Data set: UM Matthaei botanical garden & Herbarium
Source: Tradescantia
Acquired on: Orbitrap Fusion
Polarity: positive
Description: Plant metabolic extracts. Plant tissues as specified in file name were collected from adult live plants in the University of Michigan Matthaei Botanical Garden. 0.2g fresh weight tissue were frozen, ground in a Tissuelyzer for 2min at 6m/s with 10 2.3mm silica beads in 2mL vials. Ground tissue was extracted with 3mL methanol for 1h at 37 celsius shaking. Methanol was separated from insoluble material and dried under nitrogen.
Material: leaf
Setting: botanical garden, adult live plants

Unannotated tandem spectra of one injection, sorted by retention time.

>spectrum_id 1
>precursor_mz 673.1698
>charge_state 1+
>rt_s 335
# mz	RA
441.0947	4
571.1383	6
589.1473	7
595.1425	3
613.1485	17
615.1271	11
616.1342	9
630.1489	16
631.1588	31
637.1509	5
640.1326	6
655.1588	23
658.1445	72
673.1690	100

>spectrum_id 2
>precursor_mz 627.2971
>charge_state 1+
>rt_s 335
# mz	RA
50.0452	3
60.9058	3
70.9617	3
85.0287	4
109.0285	3
124.8544	3
217.0871	4
244.8760	3
289.0513	15
361.2344	42
363.2507	30
377.2286	4
379.2435	48
465.2702	4
495.2333	4
517.8863	5
541.2969	10
583.3086	45
609.2864	11
614.0540	4
627.2943	100

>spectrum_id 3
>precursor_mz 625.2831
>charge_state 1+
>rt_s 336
# mz	RA
165.0907	9
317.0648	18
359.2182	15
377.2291	100
539.2841	5
581.2920	25
625.2801	81

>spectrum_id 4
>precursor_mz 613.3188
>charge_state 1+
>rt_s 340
# mz	RA
154.8846	2
203.0698	5
221.0805	6
270.3250	2
315.3697	2
347.2515	2
358.6869	2
365.2634	7
395.8802	2
406.0244	2
509.3050	2
515.1832	2
527.3179	12
551.3117	6
569.3274	46
595.3032	7
613.3167	100

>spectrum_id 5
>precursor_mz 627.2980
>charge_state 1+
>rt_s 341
# mz	RA
82.9343	4
82.9394	4
211.8375	3
216.2759	4
231.7806	4
287.0352	4
289.0530	10
333.9257	5
333.9911	4
353.1633	5
361.2360	20
363.2495	5
379.2447	66
421.2267	7
541.2971	9
565.2990	8
583.3074	28
609.2827	13
627.2944	100

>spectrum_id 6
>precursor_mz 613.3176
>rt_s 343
# mz	RA
221.0792	2
235.0945	1
347.2537	2
365.2627	1
509.3065	1
527.3108	2
551.3161	5
569.2433	1
569.3275	24
595.3065	11
605.5174	1
613.3165	100

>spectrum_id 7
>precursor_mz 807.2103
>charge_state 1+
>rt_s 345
# mz	RA
62.0250	5
97.9030	5
195.0001	6
299.0773	7
347.0941	100
483.1034	8
567.3807	8
670.3689	9
746.4615	12
807.2077	55

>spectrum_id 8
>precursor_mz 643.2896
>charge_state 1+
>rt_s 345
# mz	RA
377.2274	8
395.2398	100
395.2896	6
417.1523	7
557.3294	7
599.3404	26

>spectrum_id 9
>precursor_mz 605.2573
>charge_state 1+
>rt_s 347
# mz	RA
107.0856	3
121.1009	4
127.0394	3
135.1166	3
135.1261	3
165.0910	12
282.2533	3
303.2316	3
334.0784	3
357.2046	7
443.1117	15
519.2575	10
561.2663	78
605.2556	100

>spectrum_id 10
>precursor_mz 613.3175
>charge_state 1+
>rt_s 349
# mz	RA
289.0510	3
358.3084	2
365.2619	6
476.4500	3
527.3174	14
551.3077	3
569.2435	3
569.3282	53
595.3057	5
613.3165	100

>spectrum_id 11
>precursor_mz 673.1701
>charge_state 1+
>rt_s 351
# mz	RA
114.8882	7
127.0379	7
310.0208	8
373.4235	8
375.0837	13
613.1541	24
631.1591	43
640.1331	12
655.1570	34
658.1470	56
673.1681	100

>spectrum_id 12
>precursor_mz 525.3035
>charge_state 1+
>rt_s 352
# mz	RA
85.0287	1
203.0540	1
277.1761	1
283.2916	1
334.0090	1
334.0442	1
334.0763	1
345.2398	9
347.2151	2
347.2551	22
397.2299	1
439.2251	1
459.6979	1
481.2404	6
483.1431	4
525.3027	100

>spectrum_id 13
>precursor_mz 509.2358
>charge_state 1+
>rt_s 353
# mz	RA
245.0624	7
261.1827	4
287.0368	15
289.0525	100
325.0312	5
465.2411	6
491.2228	5
509.2321	60

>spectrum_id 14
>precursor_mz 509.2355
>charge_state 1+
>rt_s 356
# mz	RA
243.0474	9
245.0629	11
261.1824	9
287.0370	55
289.0524	100
447.2347	5
465.2457	10
491.2235	62
509.2306	57

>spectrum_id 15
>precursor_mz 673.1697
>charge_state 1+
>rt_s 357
# mz	RA
60.0853	2
84.1203	2
117.9379	2
150.0612	2
207.0639	4
274.9786	2
441.0978	3
589.1506	5
613.1450	9
616.1367	4
630.1475	7
631.1580	14
655.1623	18
658.1465	38
673.1691	100

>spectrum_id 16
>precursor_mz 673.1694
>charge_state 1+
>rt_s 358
# mz	RA
62.9186	6
78.9758	5
170.8475	6
247.8942	5
441.0932	10
613.1501	23
630.1495	14
631.1587	21
655.1559	28
658.1475	64
670.1435	7
673.1682	100

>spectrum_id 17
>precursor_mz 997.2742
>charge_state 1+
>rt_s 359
# mz	RA
72.9276	5
180.9280	6
192.1966	5
613.1500	6
620.8660	6
629.1424	26
643.1547	11
653.1462	9
670.1494	14
671.1530	100
673.1696	18
725.1595	8
739.0096	6
781.6390	7
833.1921	9
865.2322	84
876.9250	7
965.2422	15
997.2726	97

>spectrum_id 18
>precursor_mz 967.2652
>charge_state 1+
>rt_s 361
# mz	RA
80.0387	4
133.0538	4
160.1728	4
334.0590	6
548.8837	4
655.1582	11
658.1465	16
670.3258	8
673.1708	100

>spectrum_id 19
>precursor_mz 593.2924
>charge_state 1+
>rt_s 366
# mz	RA
243.0472	6
245.0628	5
287.0368	12
289.0525	54
327.2291	11
345.2385	4
489.2806	7
507.2924	5
513.2808	14
531.2924	52
549.3020	35
557.2712	37
575.2817	89
593.2906	100

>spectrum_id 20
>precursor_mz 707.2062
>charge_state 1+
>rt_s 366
# mz	RA
81.0706	4
158.9962	4
173.0119	12
201.0063	5
219.0172	8
244.9973	14
355.1424	51
373.1532	30
397.1526	100
415.1637	12
441.1422	47
670.3684	5

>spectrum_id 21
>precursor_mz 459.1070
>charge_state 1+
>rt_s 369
# mz	RA
165.0908	5
188.0706	9
272.1641	20
417.0955	5
441.0955	9
444.0834	100
459.1069	40

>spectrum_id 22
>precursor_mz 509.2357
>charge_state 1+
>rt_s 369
# mz	RA
127.0388	2
161.0956	3
243.0455	2
245.0623	6
257.1273	2
261.1846	11
287.0366	17
289.0228	2
289.0526	41
394.2948	2
423.2321	4
435.1729	2
447.2337	10
465.2456	36
478.8649	2
491.2241	28
509.2327	100

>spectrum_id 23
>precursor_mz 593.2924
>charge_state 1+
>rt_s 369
# mz	RA
243.0479	5
245.0627	9
271.0426	4
283.0452	4
287.0372	25
289.0526	88
314.0511	4
327.2291	14
489.2830	6
505.2372	5
513.2812	10
531.2889	28
549.3055	23
557.2700	31
575.2814	89
593.2904	100

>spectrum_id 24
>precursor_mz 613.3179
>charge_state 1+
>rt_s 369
# mz	RA
365.2661	11
527.3176	8
569.3289	66
613.3168	100

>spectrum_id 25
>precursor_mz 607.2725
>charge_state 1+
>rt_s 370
# mz	RA
63.0868	3
145.8831	4
237.1871	4
287.0380	4
289.0516	25
341.2089	29
343.2264	5
356.7716	3
359.2194	17
441.1245	4
445.1280	4
476.8801	5
521.2666	5
545.2756	4
563.2838	46
607.2698	100

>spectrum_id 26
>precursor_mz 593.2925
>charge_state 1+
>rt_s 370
# mz	RA
243.0458	5
245.0610	10
287.0367	16
289.0525	95
327.2275	16
345.2365	7
489.2801	5
513.2797	12
531.2914	23
549.3026	25
557.2712	38
575.2816	69
593.2901	100

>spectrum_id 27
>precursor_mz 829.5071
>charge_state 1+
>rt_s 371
# mz	RA
57.9036	4
63.9551	4
165.0821	5
276.3162	5
344.9369	5
448.8603	5
535.2897	38
587.8662	5
747.7053	13
829.5065	100

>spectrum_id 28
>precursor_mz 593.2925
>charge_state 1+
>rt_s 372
# mz	RA
243.0463	5
245.0628	12
287.0369	21
289.0524	100
327.2287	8
513.2820	8
531.2919	10
549.3018	15
557.2709	27
575.2818	32
593.2906	70

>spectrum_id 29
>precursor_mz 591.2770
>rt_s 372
# mz	RA
165.0905	4
243.0456	2
287.0365	5
289.0524	17
325.2119	4
343.2238	3
489.8431	1
505.2752	4
512.2967	1
524.5627	2
529.2769	4
547.2859	23
555.2547	3
573.2639	14
591.2756	100

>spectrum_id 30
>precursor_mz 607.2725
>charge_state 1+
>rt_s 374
# mz	RA
50.0008	4
55.0797	4
97.9131	5
271.0426	6
289.0514	13
334.0603	11
334.0935	9
341.2088	29
359.2191	46
499.4207	6
521.2700	10
533.8974	5
563.2834	39
607.2690	100

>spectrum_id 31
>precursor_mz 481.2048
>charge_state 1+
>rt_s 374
# mz	RA
70.0292	2
131.8215	2
213.1636	2
242.9137	1
252.1092	1
388.3101	2
395.2031	4
437.2148	34
457.9451	2
481.2038	100

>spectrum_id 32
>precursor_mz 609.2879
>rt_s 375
# mz	RA
289.0511	5
343.2232	4
361.2332	5
517.4004	3
523.2812	5
547.2824	3
562.9547	1
565.2975	32
591.1288	3
591.2814	6
591.4345	3
609.2850	100

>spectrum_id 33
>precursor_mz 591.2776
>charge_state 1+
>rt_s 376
# mz	RA
82.9383	3
107.9475	3
129.8395	3
220.2747	3
245.0597	3
287.0353	6
289.0526	37
321.3202	3
325.2127	13
334.0443	5
334.0791	5
343.2235	7
505.2755	12
518.4235	3
529.2757	9
547.2865	63
573.2645	16
591.2759	100

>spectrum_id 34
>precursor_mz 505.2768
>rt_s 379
# mz	RA
325.2130	2
327.2277	2
445.0909	10
463.1025	5
469.0912	8
472.0756	3
487.1017	51
490.0890	3
505.2762	100

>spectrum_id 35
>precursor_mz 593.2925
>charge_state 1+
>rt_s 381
# mz	RA
245.0615	11
287.0389	13
289.0526	91
327.2280	16
345.0960	5
345.2386	4
507.2881	6
531.2885	8
549.3031	26
557.2667	7
575.2806	25
593.2902	100

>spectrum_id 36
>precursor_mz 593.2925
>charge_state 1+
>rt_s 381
# mz	RA
59.0257	3
71.0138	3
245.0621	6
287.0373	9
289.0525	69
327.2279	12
345.2390	4
383.1482	5
531.2914	9
549.3013	24
557.2682	8
575.2799	17
593.2889	100

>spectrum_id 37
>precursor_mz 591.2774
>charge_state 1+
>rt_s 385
# mz	RA
85.0288	4
245.0624	5
287.0378	7
289.0529	32
325.2126	6
505.2763	8
547.2870	50
573.2657	16
591.2747	100

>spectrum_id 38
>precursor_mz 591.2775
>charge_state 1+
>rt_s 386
# mz	RA
54.0139	3
131.9704	3
287.0368	4
289.0520	28
325.2161	8
343.2240	10
485.6663	4
505.2779	11
529.2776	8
547.2867	55
573.2641	13
591.2751	100

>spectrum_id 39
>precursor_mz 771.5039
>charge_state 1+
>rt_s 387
# mz	RA
56.8991	5
67.0547	8
82.9465	7
148.1599	7
190.8929	6
224.7641	7
334.0332	10
517.4001	11
609.4510	100
670.2562	8
746.5917	11
771.5031	11

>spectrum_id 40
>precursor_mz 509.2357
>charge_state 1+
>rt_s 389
# mz	RA
70.0291	5
261.1843	3
273.1213	5
289.0502	3
347.1942	3
376.2793	3
423.2334	6
447.2324	7
465.2435	43
491.2207	11
509.2320	100

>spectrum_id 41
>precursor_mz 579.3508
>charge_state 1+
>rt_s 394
# mz	RA
58.0252	2
95.9551	2
119.0854	3
152.0513	2
160.1756	2
172.1477	2
175.1477	15
176.1519	11
210.2635	2
317.9308	2
332.1804	2
357.3495	2
399.2866	4
401.3024	3
522.7037	2
549.7697	2
579.3497	100

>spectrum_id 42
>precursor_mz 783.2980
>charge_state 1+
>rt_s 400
# mz	RA
121.8526	8
131.0491	100
133.0643	12
161.0595	60
163.0750	91
179.0702	16
184.0731	9
185.0573	16
291.1013	15
334.0641	15
334.0977	17
411.1396	44
572.2017	8
573.2093	33
749.3784	10
783.2925	15

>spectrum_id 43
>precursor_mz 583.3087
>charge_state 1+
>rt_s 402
# mz	RA
86.0788	2
242.9000	2
279.3436	2
316.3301	3
335.0940	6
343.0987	26
345.1144	15
489.3057	3
502.9993	3
583.3058	100

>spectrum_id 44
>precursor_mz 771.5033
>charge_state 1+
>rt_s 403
# mz	RA
91.0394	7
97.0289	5
334.0927	7
334.1278	4
517.4019	12
535.4147	5
591.4407	5
609.4506	100
670.3250	4
771.5016	15

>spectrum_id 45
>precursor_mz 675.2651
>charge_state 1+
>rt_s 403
# mz	RA
121.8638	3
174.0768	3
198.9087	4
348.8338	3
576.4295	4
607.8687	4
643.2399	7
644.2441	12
657.2563	12
675.2657	100

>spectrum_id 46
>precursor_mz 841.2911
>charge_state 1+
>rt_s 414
# mz	RA
85.0289	6
443.1116	38
444.1197	100
517.1852	39

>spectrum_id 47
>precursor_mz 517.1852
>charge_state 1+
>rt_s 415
# mz	RA
443.1115	13
444.1197	100
517.1863	9

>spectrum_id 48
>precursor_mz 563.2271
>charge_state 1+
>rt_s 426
# mz	RA
107.0494	6
137.0602	5
167.0701	100
191.0703	34
199.0760	17
261.0902	11
289.0854	29
293.1163	5
306.0881	5
321.1116	69
322.1198	6
334.0759	7
334.1107	8
353.1380	49
427.1537	4

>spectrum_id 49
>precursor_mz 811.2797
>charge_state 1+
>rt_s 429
# mz	RA
443.1119	21
444.1197	100
517.1851	40

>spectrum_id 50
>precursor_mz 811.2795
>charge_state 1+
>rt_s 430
# mz	RA
443.1119	21
444.1198	100
517.1853	44

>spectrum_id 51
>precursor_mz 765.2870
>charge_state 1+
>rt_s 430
# mz	RA
137.0595	73
161.0595	43
184.0493	25
199.0749	9
291.1010	85
323.1272	100
345.1090	66
555.1984	44
765.2870	5
